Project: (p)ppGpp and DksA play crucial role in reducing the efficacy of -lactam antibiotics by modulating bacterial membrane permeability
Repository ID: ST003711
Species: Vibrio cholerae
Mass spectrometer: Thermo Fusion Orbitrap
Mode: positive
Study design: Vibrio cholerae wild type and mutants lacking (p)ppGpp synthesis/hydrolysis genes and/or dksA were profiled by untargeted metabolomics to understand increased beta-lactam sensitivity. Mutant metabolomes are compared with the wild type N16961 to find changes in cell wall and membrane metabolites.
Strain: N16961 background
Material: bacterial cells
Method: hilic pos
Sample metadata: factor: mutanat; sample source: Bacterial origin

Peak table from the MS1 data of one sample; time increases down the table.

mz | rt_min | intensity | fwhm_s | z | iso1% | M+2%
213.2074 | 5.59 | 1.6e4 | 37 | - | - | -
130.0864 | 5.59 | 1.5e4 | 12 | - | - | -
324.9677 | 5.59 | 1.5e4 | 9 | - | - | -
456.8581 | 5.59 | 1.4e4 | 7 | - | - | -
546.7647 | 5.59 | 1.3e4 | 9 | - | - | -
544.7673 | 5.59 | 1.1e4 | 7 | - | - | -
220.1544 | 5.59 | 9.8e3 | 9 | - | - | -
678.6559 | 5.59 | 8.5e3 | 7 | - | - | -
153.1274 | 5.59 | 6.7e3 | 52 | - | - | -
365.7072 | 5.59 | 5.9e3 | 35 | - | - | -
159.1128 | 5.62 | 4.9e4 | 7 | - | - | -
174.1601 | 5.62 | 1.9e4 | 57 | - | - | -
99.0918 | 5.62 | 1.8e4 | 9 | - | - | -
227.2230 | 5.62 | 1.4e4 | 46 | - | - | -
184.1445 | 5.62 | 1.4e4 | 68 | - | - | -
180.9784 | 5.62 | 1.3e4 | 39 | - | - | -
227.1754 | 5.62 | 1.3e4 | 12 | - | - | -
194.1468 | 5.62 | 1.2e4 | 229 | - | - | -
380.6725 | 5.62 | 9.9e3 | 41 | - | - | -
226.8208 | 5.62 | 8.5e3 | 28 | - | - | -
228.8180 | 5.62 | 6.8e3 | 16 | - | - | -
139.1482 | 5.62 | 6.2e3 | 146 | - | - | -
89.0598 | 5.62 | 5.7e3 | 28 | - | - | -
178.1227 | 5.62 | 5.4e3 | 52 | - | - | -
158.0125 | 5.65 | 6.9e4 | 52 | - | - | -
414.2154 | 5.65 | 2.7e4 | 20 | - | - | -
434.3127 | 5.65 | 2.7e4 | 20 | - | - | -
204.1595 | 5.65 | 2.3e4 | 11 | - | - | -
296.0296 | 5.65 | 2.1e4 | 14 | - | - | -
174.1489 | 5.65 | 1.5e4 | 11 | - | - | -
340.2596 | 5.65 | 1.4e4 | 9 | - | - | -
104.9924 | 5.65 | 1.2e4 | 32 | - | - | -
167.0485 | 5.65 | 1.0e4 | 43 | - | - | -
316.9589 | 5.65 | 1.0e4 | 11 | - | - | -
254.9304 | 5.65 | 9.6e3 | 7 | - | - | -
246.8405 | 5.65 | 9.1e3 | 23 | - | - | -
292.8864 | 5.65 | 8.9e3 | 11 | - | - | -
631.3301 | 5.65 | 8.4e3 | 7 | - | - | -
186.1489 | 5.65 | 6.5e3 | 7 | - | - | -
320.7731 | 5.65 | 6.1e3 | 20 | - | - | -
497.5983 | 5.65 | 5.8e3 | 35 | - | - | -
228.1707 | 5.68 | 4.1e4 | 7 | - | - | -
158.0924 | 5.68 | 4.0e4 | 9 | - | - | -
204.2264 | 5.68 | 2.0e4 | 34 | - | - | -
166.1339 | 5.68 | 1.7e4 | 7 | - | - | -
98.9755 | 5.68 | 1.6e4 | 48 | - | - | -
124.0244 | 5.68 | 1.1e4 | 50 | - | - | -
332.8943 | 5.68 | 1.0e4 | 20 | - | - | -
184.0455 | 5.68 | 9.6e3 | 30 | - | - | -
220.9016 | 5.68 | 9.2e3 | 41 | - | - | -
220.9414 | 5.68 | 8.5e3 | 30 | - | - | -
316.7274 | 5.68 | 8.3e3 | 30 | - | - | -
115.0754 | 5.68 | 8.0e3 | 80 | - | - | -
222.9406 | 5.68 | 7.2e3 | 9 | - | - | -
172.9079 | 5.68 | 6.7e3 | 21 | - | - | -
357.2402 | 5.68 | 6.5e3 | 46 | - | - | -
84.0809 | 5.68 | 5.9e3 | 43 | - | - | -
309.2466 | 5.68 | 5.5e3 | 28 | - | - | -
73.0762 | 5.68 | 5.0e3 | 21 | - | - | -
294.9294 | 5.71 | 3.2e4 | 28 | - | - | -
122.9246 | 5.71 | 2.1e4 | 140 | - | - | -
142.0350 | 5.71 | 1.5e4 | 52 | - | - | -
199.0012 | 5.71 | 1.3e4 | 50 | - | - | -
278.9556 | 5.71 | 1.3e4 | 21 | - | - | -
314.9880 | 5.71 | 1.2e4 | 32 | - | - | -
287.7798 | 5.71 | 1.1e4 | 61 | - | - | -
504.2664 | 5.71 | 1.0e4 | 12 | - | - | -
166.0518 | 5.71 | 9.7e3 | 59 | - | - | -
244.7919 | 5.71 | 9.6e3 | 28 | - | - | -
302.7506 | 5.71 | 8.5e3 | 41 | - | - | -
316.9203 | 5.71 | 8.4e3 | 23 | - | - | -
453.3436 | 5.71 | 7.6e3 | 9 | - | - | -
213.9345 | 5.71 | 7.4e3 | 41 | - | - | -
183.0615 | 5.71 | 7.3e3 | 43 | - | - | -
376.6836 | 5.71 | 7.3e3 | 18 | - | - | -
191.8871 | 5.71 | 6.8e3 | 52 | - | - | -
250.8079 | 5.71 | 6.8e3 | 14 | - | - | -
243.1340 | 5.71 | 6.6e3 | 12 | - | - | -
324.7405 | 5.71 | 6.0e3 | 14 | - | - | -
120.1020 | 5.74 | 4.0e4 | 7 | - | - | -
120.9663 | 5.74 | 2.3e4 | 48 | - | - | -
206.0482 | 5.74 | 1.8e4 | 7 | - | - | -
199.0390 | 5.74 | 1.4e4 | 39 | - | - | -
270.8849 | 5.74 | 8.8e3 | 27 | - | - | -
278.9518 | 5.74 | 8.8e3 | 25 | - | - | -
300.9279 | 5.74 | 8.5e3 | 7 | - | - | -
300.7534 | 5.74 | 7.8e3 | 27 | - | - | -
513.5723 | 5.74 | 6.1e3 | 25 | - | - | -
306.3004 | 5.74 | 6.0e3 | 46 | - | - | -
271.8059 | 5.74 | 5.7e3 | 55 | - | - | -
217.1183 | 5.74 | 5.7e3 | 11 | - | - | -
200.9967 | 5.74 | 5.7e3 | 44 | - | - | -
143.9948 | 5.74 | 5.7e3 | 27 | - | - | -
184.1809 | 5.74 | 5.6e3 | 55 | - | - | -
221.1384 | 5.74 | 5.3e3 | 21 | - | - | -
322.7703 | 5.74 | 5.3e3 | 34 | - | - | -
483.0760 | 5.74 | 5.0e3 | 25 | - | - | -
274.2458 | 5.74 | 5.0e3 | 23 | - | - | -
200.0230 | 5.77 | 7.1e4 | 35 | 1 | 7 | -
196.9524 | 5.77 | 4.0e4 | 37 | - | - | -
200.0917 | 5.77 | 1.5e4 | 9 | - | - | -
174.1277 | 5.77 | 1.2e4 | 317 | - | - | -
332.1817 | 5.77 | 1.1e4 | 14 | - | - | -
154.0050 | 5.77 | 1.0e4 | 43 | - | - | -
323.0988 | 5.77 | 9.2e3 | 9 | - | - | -
318.7247 | 5.77 | 8.7e3 | 25 | - | - | -
129.1387 | 5.77 | 8.4e3 | 41 | - | - | -
168.8622 | 5.77 | 8.0e3 | 20 | - | - | -
112.9785 | 5.77 | 7.1e3 | 46 | - | - | -
268.8314 | 5.77 | 6.7e3 | 57 | - | - | -
384.6965 | 5.77 | 6.4e3 | 18 | - | - | -
320.7221 | 5.77 | 5.3e3 | 16 | - | - | -
166.0543 | 5.77 | 5.2e3 | 12 | - | - | -
344.8175 | 5.77 | 5.2e3 | 20 | - | - | -
218.9433 | 5.80 | 4.8e4 | 30 | - | - | -
251.9671 | 5.80 | 2.7e4 | 11 | - | - | -
146.1652 | 5.80 | 2.4e4 | 37 | - | - | -
216.2264 | 5.80 | 1.5e4 | 41 | - | - | -
289.9231 | 5.80 | 1.3e4 | 9 | - | - | -
229.1547 | 5.80 | 1.2e4 | 12 | - | - | -
235.9932 | 5.80 | 1.2e4 | 9 | - | - | -
363.8558 | 5.80 | 7.7e3 | 7 | - | - | -
199.1917 | 5.80 | 7.6e3 | 30 | - | - | -
98.9190 | 5.80 | 7.4e3 | 59 | - | - | -
403.2188 | 5.80 | 5.9e3 | 9 | - | - | -
282.2792 | 5.80 | 5.6e3 | 53 | - | - | -
362.1923 | 5.80 | 5.2e3 | 9 | - | - | -
141.1135 | 5.83 | 6.5e4 | 11 | - | - | -
94.9297 | 5.83 | 4.6e4 | 30 | - | - | -
147.0765 | 5.83 | 2.8e4 | 7 | - | - | -
209.1285 | 5.83 | 2.8e4 | 7 | - | - | -
236.1493 | 5.83 | 1.7e4 | 18 | - | - | -
242.7948 | 5.83 | 1.3e4 | 28 | - | - | -
591.2985 | 5.83 | 1.1e4 | 9 | - | - | -
144.9275 | 5.83 | 6.4e3 | 18 | - | - | -
99.1169 | 5.83 | 5.8e3 | 37 | - | - | -
400.6705 | 5.83 | 5.6e3 | 16 | - | - | -
329.1725 | 5.83 | 5.5e3 | 55 | - | - | -
308.7666 | 5.83 | 5.3e3 | 20 | - | - | -
176.8753 | 5.85 | 7.0e4 | 25 | - | - | -
259.0925 | 5.85 | 4.6e4 | 11 | - | - | -
335.0043 | 5.85 | 3.7e4 | 9 | - | - | -
160.9014 | 5.85 | 3.2e4 | 27 | - | - | -
178.8735 | 5.85 | 1.8e4 | 23 | - | - | -
130.0976 | 5.85 | 1.6e4 | 12 | - | - | -
319.0304 | 5.85 | 1.5e4 | 7 | - | - | -
372.9602 | 5.85 | 1.5e4 | 7 | - | - | -
618.3095 | 5.85 | 1.4e4 | 9 | - | - | -
207.0976 | 5.85 | 1.1e4 | 9 | - | - | -
303.1663 | 5.85 | 7.8e3 | 12 | - | - | -
96.9279 | 5.85 | 7.3e3 | 28 | - | - | -
202.9693 | 5.85 | 6.8e3 | 21 | - | - | -
297.0484 | 5.85 | 6.7e3 | 7 | - | - | -
162.8995 | 5.85 | 6.5e3 | 18 | - | - | -
194.1387 | 5.85 | 5.6e3 | 9 | - | - | -
132.1496 | 5.85 | 5.6e3 | 20 | - | - | -
144.1020 | 5.85 | 5.2e3 | 18 | - | - | -
223.1190 | 5.88 | 2.0e4 | 12 | - | - | -
237.0038 | 5.88 | 1.0e4 | 9 | - | - | -
337.0563 | 5.88 | 9.0e3 | 11 | - | - | -
373.2081 | 5.88 | 8.1e3 | 7 | - | - | -
136.1050 | 5.88 | 7.1e3 | 66 | - | - | -
405.1982 | 5.88 | 5.8e3 | 7 | - | - | -
389.2032 | 5.88 | 5.4e3 | 12 | - | - | -
786.1644 | 5.91 | 6.8e4 | 7 | 1 | 35 | -
139.0979 | 5.91 | 5.3e4 | 7 | - | - | -
318.1660 | 5.91 | 2.7e4 | 12 | - | - | -
824.1209 | 5.91 | 1.6e4 | 7 | - | - | -
394.9646 | 5.91 | 1.6e4 | 9 | - | - | -
430.9236 | 5.91 | 1.4e4 | 7 | - | - | -
396.7616 | 5.91 | 1.4e4 | 7 | - | - | -
299.1005 | 5.91 | 1.2e4 | 14 | - | - | -
390.9881 | 5.91 | 1.1e4 | 7 | - | - | -
163.0714 | 5.91 | 1.1e4 | 11 | - | - | -
348.1766 | 5.91 | 1.1e4 | 12 | - | - | -
334.1609 | 5.91 | 1.0e4 | 18 | - | - | -
250.1650 | 5.91 | 8.0e3 | 7 | - | - | -
78.9558 | 5.91 | 7.4e3 | 27 | - | - | -
248.1857 | 5.91 | 6.5e3 | 7 | - | - | -
355.0115 | 5.94 | 7.1e4 | 11 | - | - | -
210.9406 | 5.94 | 6.3e4 | 7 | - | - | -
248.8964 | 5.94 | 5.1e4 | 7 | - | - | -
357.0084 | 5.94 | 4.2e4 | 11 | - | - | -
322.8291 | 5.94 | 3.5e4 | 7 | - | - | -
306.8551 | 5.94 | 3.0e4 | 7 | - | - | -
392.9675 | 5.94 | 2.7e4 | 9 | - | - | -
232.9225 | 5.94 | 2.7e4 | 7 | - | - | -
359.0071 | 5.94 | 2.4e4 | 9 | - | - | -
806.0786 | 5.94 | 2.3e4 | 7 | - | - | -
284.8733 | 5.94 | 2.1e4 | 5 | - | - | -
324.8267 | 5.94 | 1.8e4 | 9 | - | - | -
117.1023 | 5.94 | 1.7e4 | 21 | - | - | -
396.9631 | 5.94 | 1.5e4 | 7 | - | - | -
380.7877 | 5.94 | 1.5e4 | 7 | - | - | -
398.7591 | 5.94 | 1.4e4 | 7 | - | - | -
250.8946 | 5.94 | 1.2e4 | 5 | - | - | -
344.0911 | 5.94 | 1.2e4 | 11 | - | - | -
392.9851 | 5.94 | 1.2e4 | 7 | - | - | -
250.0921 | 5.97 | 2.3e4 | 9 | - | - | -
220.0816 | 5.97 | 2.1e4 | 12 | - | - | -
193.0819 | 5.97 | 1.8e4 | 9 | - | - | -
423.2353 | 5.97 | 1.5e4 | 11 | - | - | -
246.1085 | 5.97 | 1.2e4 | 11 | - | - | -
215.1391 | 5.97 | 6.1e3 | 7 | - | - | -
276.1078 | 6.00 | 6.8e4 | 7 | - | - | -
756.0217 | 6.00 | 4.2e4 | 7 | - | - | -
448.9353 | 6.00 | 3.8e4 | 7 | - | - | -
414.9894 | 6.00 | 3.6e4 | 7 | - | - | -
635.9910 | 6.00 | 3.1e4 | 7 | - | - | -
380.1122 | 6.00 | 2.5e4 | 7 | - | - | -
432.9614 | 6.00 | 2.4e4 | 7 | - | - | -
395.0056 | 6.00 | 2.2e4 | 9 | - | - | -
397.3062 | 6.00 | 1.8e4 | 7 | - | - | -
702.0920 | 6.00 | 1.7e4 | 7 | - | - | -
208.1179 | 6.00 | 1.2e4 | 7 | - | - | -
356.1220 | 6.00 | 8.2e3 | 11 | - | - | -
251.0696 | 6.00 | 7.5e3 | 7 | - | - | -
827.1633 | 6.03 | 7.3e4 | 7 | - | - | -
630.0711 | 6.03 | 6.4e4 | 7 | - | - | -
598.0350 | 6.03 | 6.4e4 | 9 | - | - | -
668.0268 | 6.03 | 6.4e4 | 7 | - | - | -
193.1183 | 6.03 | 6.0e4 | 7 | - | - | -
355.0515 | 6.03 | 5.9e4 | 9 | - | - | -
359.2654 | 6.03 | 5.6e4 | 7 | - | - | -
625.1156 | 6.03 | 5.6e4 | 9 | - | - | -
333.0606 | 6.03 | 5.3e4 | 9 | - | - | -
923.4614 | 6.03 | 4.3e4 | 9 | 2 | 65 | -
199.1567 | 6.03 | 4.2e4 | 11 | 2 | 26 | -
923.2111 | 6.03 | 4.1e4 | 5 | 2 | 149 | -
377.0335 | 6.03 | 4.0e4 | 9 | - | - | -
469.2771 | 6.03 | 3.8e4 | 18 | 1 | 28 | -
189.1234 | 6.03 | 3.4e4 | 9 | - | - | -
192.0243 | 6.03 | 3.2e4 | 10 | - | - | -
631.9469 | 6.03 | 2.9e4 | 7 | - | - | -
719.3094 | 6.03 | 2.9e4 | 7 | - | - | -
192.1594 | 6.03 | 2.1e4 | 9 | - | - | -
518.0699 | 6.03 | 2.0e4 | 7 | - | - | -
371.0166 | 6.03 | 1.9e4 | 9 | - | - | -
317.0831 | 6.03 | 1.8e4 | 7 | - | - | -
313.0909 | 6.03 | 1.7e4 | 12 | - | - | -
227.1138 | 6.03 | 1.7e4 | 12 | - | - | -
675.3300 | 6.03 | 1.5e4 | 9 | - | - | -
502.0646 | 6.03 | 1.3e4 | 7 | - | - | -
480.1138 | 6.06 | 6.5e4 | 7 | - | - | -
346.0470 | 6.06 | 6.5e4 | 7 | - | - | -
200.1757 | 6.06 | 4.3e4 | 9 | - | - | -
333.0694 | 6.06 | 3.4e4 | 7 | - | - | -
227.0339 | 6.06 | 3.2e4 | 10 | - | - | -
131.0469 | 6.06 | 2.6e4 | 9 | - | - | -
85.0286 | 6.06 | 2.6e4 | 9 | - | - | -
170.0424 | 6.06 | 2.6e4 | 7 | - | - | -
314.1460 | 6.06 | 2.2e4 | 7 | - | - | -
344.1817 | 6.06 | 2.1e4 | 9 | - | - | -
406.0745 | 6.06 | 1.7e4 | 7 | - | - | -
290.1347 | 6.06 | 1.4e4 | 9 | - | - | -
277.1393 | 6.06 | 1.3e4 | 12 | - | - | -
174.0761 | 6.06 | 1.2e4 | 9 | - | - | -
376.1017 | 6.06 | 9.2e3 | 21 | - | - | -
246.0286 | 6.06 | 8.9e3 | 7 | - | - | -
134.0812 | 6.06 | 8.8e3 | 28 | - | - | -
158.0964 | 6.06 | 8.4e3 | 236 | - | - | -
227.1026 | 6.06 | 7.7e3 | 7 | - | - | -
187.1077 | 6.09 | 7.1e4 | 9 | - | - | -
231.0975 | 6.09 | 6.1e4 | 9 | - | - | -
605.0183 | 6.09 | 5.8e4 | 7 | - | - | -
253.1296 | 6.09 | 5.7e4 | 14 | 1 | 20 | -
457.1121 | 6.09 | 5.6e4 | 12 | 1 | 21 | -
213.0272 | 6.09 | 5.5e4 | 9 | - | - | -
212.8423 | 6.09 | 4.8e4 | 7 | - | - | -
691.1020 | 6.09 | 4.4e4 | 7 | - | - | -
359.8956 | 6.09 | 3.5e4 | 7 | - | - | -
262.1034 | 6.09 | 3.3e4 | 7 | - | - | -
158.9124 | 6.09 | 3.1e4 | 7 | - | - | -
529.0045 | 6.09 | 3.1e4 | 7 | - | - | -
343.9216 | 6.09 | 3.0e4 | 7 | - | - | -
327.1065 | 6.09 | 3.0e4 | 7 | - | - | -
146.0812 | 6.09 | 2.9e4 | 7 | - | - | -
157.0609 | 6.09 | 2.7e4 | 9 | - | - | -
206.1023 | 6.09 | 2.7e4 | 9 | - | - | -
213.1234 | 6.09 | 2.5e4 | 16 | - | - | -
147.5827 | 6.09 | 2.4e4 | 9 | - | - | -
132.0768 | 6.09 | 2.3e4 | 10 | - | - | -
196.8684 | 6.09 | 2.2e4 | 7 | - | - | -
330.1660 | 6.09 | 2.1e4 | 7 | - | - | -
344.2657 | 6.09 | 1.8e4 | 35 | - | - | -
213.0983 | 6.09 | 1.6e4 | 7 | - | - | -
384.1878 | 6.09 | 1.6e4 | 12 | - | - | -
117.0660 | 6.09 | 1.6e4 | 10 | - | - | -
213.2326 | 6.09 | 1.5e4 | 12 | - | - | -
195.1128 | 6.09 | 1.4e4 | 10 | - | - | -
352.0905 | 6.09 | 1.2e4 | 7 | - | - | -
232.0815 | 6.09 | 1.1e4 | 9 | - | - | -
222.1125 | 6.09 | 1.0e4 | 103 | - | - | -
248.0972 | 6.09 | 8.7e3 | 11 | - | - | -
296.9774 | 6.09 | 8.1e3 | 9 | - | - | -
243.1088 | 6.12 | 7.4e4 | 9 | - | - | -
300.0593 | 6.12 | 6.1e4 | 7 | - | - | -
144.0656 | 6.12 | 5.3e4 | 9 | - | - | -
405.0096 | 6.12 | 3.7e4 | 9 | - | - | -
332.0755 | 6.12 | 3.3e4 | 11 | - | - | -
584.4381 | 6.12 | 3.1e4 | 7 | - | - | -
315.1088 | 6.12 | 3.1e4 | 10 | - | - | -
846.3131 | 6.12 | 2.9e4 | 7 | - | - | -
134.0448 | 6.12 | 2.6e4 | 9 | - | - | -
116.0707 | 6.12 | 2.1e4 | 16 | - | - | -
159.0764 | 6.12 | 1.5e4 | 9 | - | - | -
422.0362 | 6.12 | 1.5e4 | 12 | - | - | -
218.0426 | 6.12 | 1.4e4 | 7 | - | - | -
285.0983 | 6.12 | 1.3e4 | 12 | - | - | -
178.0355 | 6.12 | 1.1e4 | 120 | - | - | -
598.8350 | 6.12 | 1.1e4 | 7 | - | - | -
256.2635 | 6.12 | 6.2e3 | 28 | - | - | -
728.2270 | 6.15 | 4.0e4 | 9 | 1 | 35 | -
314.0749 | 6.15 | 3.8e4 | 7 | - | - | -
764.3639 | 6.15 | 3.7e4 | 7 | - | - | -
276.1190 | 6.15 | 3.6e4 | 7 | - | - | -
620.1001 | 6.15 | 3.3e4 | 9 | - | - | -
382.1720 | 6.15 | 3.1e4 | 9 | - | - | -
677.8413 | 6.15 | 3.0e4 | 7 | 2 | 55 | -
74.0602 | 6.15 | 2.8e4 | 14 | - | - | -
389.2032 | 6.15 | 2.8e4 | 7 | - | - | -
344.0855 | 6.15 | 1.9e4 | 7 | - | - | -
766.1832 | 6.15 | 1.8e4 | 7 | - | - | -
325.1130 | 6.15 | 1.7e4 | 7 | - | - | -
431.9263 | 6.15 | 1.3e4 | 7 | - | - | -
158.0812 | 6.15 | 1.2e4 | 18 | - | - | -
404.9058 | 6.15 | 1.2e4 | 7 | - | - | -
689.1215 | 6.15 | 1.2e4 | 7 | - | - | -
112.0758 | 6.15 | 9.2e3 | 23 | - | - | -
370.0524 | 6.15 | 6.3e3 | 7 | - | - | -
247.0938 | 6.18 | 6.3e4 | 18 | - | - | -
246.9171 | 6.18 | 5.6e4 | 11 | - | - | -
306.1296 | 6.18 | 3.9e4 | 7 | - | - | -
449.1168 | 6.18 | 3.3e4 | 7 | - | - | -
386.0263 | 6.18 | 3.1e4 | 11 | - | - | -
691.1375 | 6.18 | 2.3e4 | 7 | - | - | -
331.0538 | 6.18 | 2.3e4 | 9 | - | - | -
129.0659 | 6.18 | 2.3e4 | 11 | - | - | -
737.3199 | 6.18 | 1.9e4 | 7 | - | - | -
378.0802 | 6.18 | 1.4e4 | 9 | - | - | -
291.1187 | 6.18 | 1.3e4 | 7 | - | - | -
362.9992 | 6.18 | 1.1e4 | 7 | - | - | -
428.0368 | 6.18 | 9.8e3 | 35 | - | - | -
205.0819 | 6.18 | 8.4e3 | 7 | - | - | -
284.1606 | 6.18 | 6.4e3 | 9 | - | - | -
186.0761 | 6.21 | 6.8e4 | 11 | - | - | -
306.9382 | 6.21 | 6.5e4 | 11 | - | - | -
219.0976 | 6.21 | 6.4e4 | 7 | - | - | -
640.0453 | 6.21 | 6.1e4 | 7 | - | - | -
268.9823 | 6.21 | 6.1e4 | 9 | - | - | -
285.1193 | 6.21 | 5.5e4 | 11 | - | - | -
182.0924 | 6.21 | 5.3e4 | 7 | - | - | -
288.2031 | 6.21 | 5.0e4 | 5 | - | - | -
484.1168 | 6.21 | 4.9e4 | 9 | - | - | -
231.0265 | 6.21 | 4.2e4 | 9 | - | - | -
248.9327 | 6.21 | 4.0e4 | 11 | - | - | -
138.0550 | 6.21 | 3.6e4 | 9 | - | - | -
324.0456 | 6.21 | 2.8e4 | 7 | - | - | -
112.8958 | 6.21 | 2.7e4 | 12 | - | - | -
331.0450 | 6.21 | 2.7e4 | 11 | - | - | -
353.0148 | 6.21 | 2.6e4 | 7 | - | - | -
290.9643 | 6.21 | 2.5e4 | 9 | - | - | -
476.9363 | 6.21 | 2.1e4 | 11 | - | - | -
230.9432 | 6.21 | 2.0e4 | 11 | - | - | -
168.0655 | 6.21 | 1.8e4 | 9 | - | - | -
232.9588 | 6.21 | 1.7e4 | 9 | - | - | -
76.0395 | 6.21 | 1.6e4 | 7 | - | - | -
887.1265 | 6.21 | 1.5e4 | 9 | - | - | -
132.0656 | 6.21 | 1.5e4 | 16 | - | - | -
536.9576 | 6.21 | 1.5e4 | 7 | - | - | -
253.0084 | 6.21 | 1.4e4 | 11 | - | - | -
257.0534 | 6.21 | 1.3e4 | 14 | - | - | -
478.9518 | 6.21 | 1.3e4 | 7 | - | - | -
362.0015 | 6.21 | 1.2e4 | 7 | - | - | -
114.8929 | 6.21 | 1.1e4 | 9 | - | - | -
308.9364 | 6.21 | 1.0e4 | 7 | - | - | -
263.0875 | 6.21 | 1.0e4 | 7 | - | - | -
70.0653 | 6.21 | 9.3e3 | 7 | - | - | -
195.0047 | 6.21 | 7.1e3 | 12 | - | - | -
166.0533 | 6.24 | 6.8e4 | 9 | - | - | -
213.0159 | 6.24 | 5.0e4 | 12 | - | - | -
189.1346 | 6.24 | 3.9e4 | 7 | - | - | -
377.9754 | 6.24 | 3.2e4 | 7 | - | - | -
302.0636 | 6.24 | 2.5e4 | 11 | - | - | -
270.1813 | 6.24 | 2.4e4 | 7 | - | - | -
248.0530 | 6.24 | 1.9e4 | 14 | - | - | -
283.0691 | 6.24 | 1.5e4 | 7 | - | - | -
271.0691 | 6.24 | 1.1e4 | 9 | - | - | -
342.0176 | 6.24 | 1.1e4 | 7 | - | - | -
232.9014 | 6.24 | 1.0e4 | 35 | - | - | -
216.9065 | 6.24 | 9.4e3 | 25 | - | - | -
141.1135 | 6.24 | 7.5e3 | 44 | - | - | -
334.3034 | 6.24 | 6.6e3 | 50 | - | - | -
582.7500 | 6.24 | 6.1e3 | 9 | - | - | -
292.1139 | 6.27 | 6.1e4 | 7 | - | - | -
86.0602 | 6.27 | 4.3e4 | 7 | - | - | -
360.0691 | 6.27 | 3.2e4 | 7 | - | - | -
97.0285 | 6.27 | 2.5e4 | 12 | - | - | -
506.9470 | 6.27 | 2.3e4 | 9 | - | - | -
583.4542 | 6.27 | 2.0e4 | 9 | - | - | -
